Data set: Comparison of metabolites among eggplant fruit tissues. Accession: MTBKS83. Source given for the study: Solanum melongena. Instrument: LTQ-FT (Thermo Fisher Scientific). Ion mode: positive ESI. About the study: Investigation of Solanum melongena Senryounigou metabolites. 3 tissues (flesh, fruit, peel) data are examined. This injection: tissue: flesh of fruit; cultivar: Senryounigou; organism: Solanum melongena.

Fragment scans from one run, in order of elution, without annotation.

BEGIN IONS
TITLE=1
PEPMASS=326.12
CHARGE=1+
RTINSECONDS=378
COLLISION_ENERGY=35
127.08 6
145.02 7
162.95 10
217.08 3
223.03 2
247.13 3
253.03 8
258.92 13
271.05 25
272.12 2
288.87 100
289.89 10
307.05 7
END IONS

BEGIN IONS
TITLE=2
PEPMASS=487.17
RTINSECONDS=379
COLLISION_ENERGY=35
195.29 2
222.89 4
252.93 3
258.96 4
271.02 17
288.99 23
306.60 3
325.03 100
451.36 3
469.35 2
477.55 3
END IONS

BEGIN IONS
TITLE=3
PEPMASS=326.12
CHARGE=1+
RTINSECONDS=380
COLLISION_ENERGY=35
127.03 5
145.07 6
162.95 10
217.01 2
223.04 2
247.15 2
253.04 8
258.87 12
268.29 3
271.04 21
272.08 2
288.90 100
289.95 9
307.04 6
END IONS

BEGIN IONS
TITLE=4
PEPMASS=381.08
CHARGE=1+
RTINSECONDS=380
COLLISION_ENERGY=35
219.12 3
290.07 17
290.79 6
311.97 100
313.00 14
313.98 10
END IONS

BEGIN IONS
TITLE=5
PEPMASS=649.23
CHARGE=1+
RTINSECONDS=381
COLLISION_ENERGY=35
222.78 7
252.97 5
259.14 4
271.10 8
280.98 14
288.67 25
289.31 3
306.00 15
325.07 100
451.32 4
477.81 6
486.40 13
629.72 3
END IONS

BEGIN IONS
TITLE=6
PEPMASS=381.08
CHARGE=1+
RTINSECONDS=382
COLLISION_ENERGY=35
201.12 2
219.15 4
290.02 19
290.91 6
310.09 3
311.26 13
312.03 100
313.00 10
314.03 12
END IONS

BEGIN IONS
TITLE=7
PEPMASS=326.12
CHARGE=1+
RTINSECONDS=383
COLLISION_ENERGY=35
127.13 5
145.00 7
162.95 9
217.06 3
247.17 3
253.12 6
258.87 11
268.22 6
271.06 24
272.17 3
288.92 100
289.93 12
307.12 5
END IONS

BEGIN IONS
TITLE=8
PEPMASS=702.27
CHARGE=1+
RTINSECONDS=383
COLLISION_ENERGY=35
247.15 3
252.97 4
258.66 3
259.26 4
271.26 3
287.94 3
288.86 3
306.86 3
325.17 25
342.94 27
359.54 42
360.19 100
440.97 15
486.03 4
486.93 16
503.75 9
522.40 11
540.86 4
END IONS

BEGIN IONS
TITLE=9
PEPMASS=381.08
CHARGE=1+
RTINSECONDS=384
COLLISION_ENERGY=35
201.15 5
219.11 4
290.00 8
311.94 100
312.97 15
314.08 10
END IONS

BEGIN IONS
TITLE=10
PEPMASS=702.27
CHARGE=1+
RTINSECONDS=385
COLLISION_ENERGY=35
207.12 5
241.15 5
259.11 12
276.38 10
288.93 5
307.16 7
324.97 100
343.00 61
359.02 27
360.05 54
362.72 4
505.01 9
522.91 50
602.90 3
610.29 11
642.00 39
663.27 6
684.32 18
END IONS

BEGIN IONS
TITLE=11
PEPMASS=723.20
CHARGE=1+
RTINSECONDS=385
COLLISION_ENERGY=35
381.15 100
END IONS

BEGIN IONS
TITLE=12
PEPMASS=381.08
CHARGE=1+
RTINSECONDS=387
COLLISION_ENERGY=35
200.99 6
219.06 4
311.92 100
313.00 15
314.16 11
END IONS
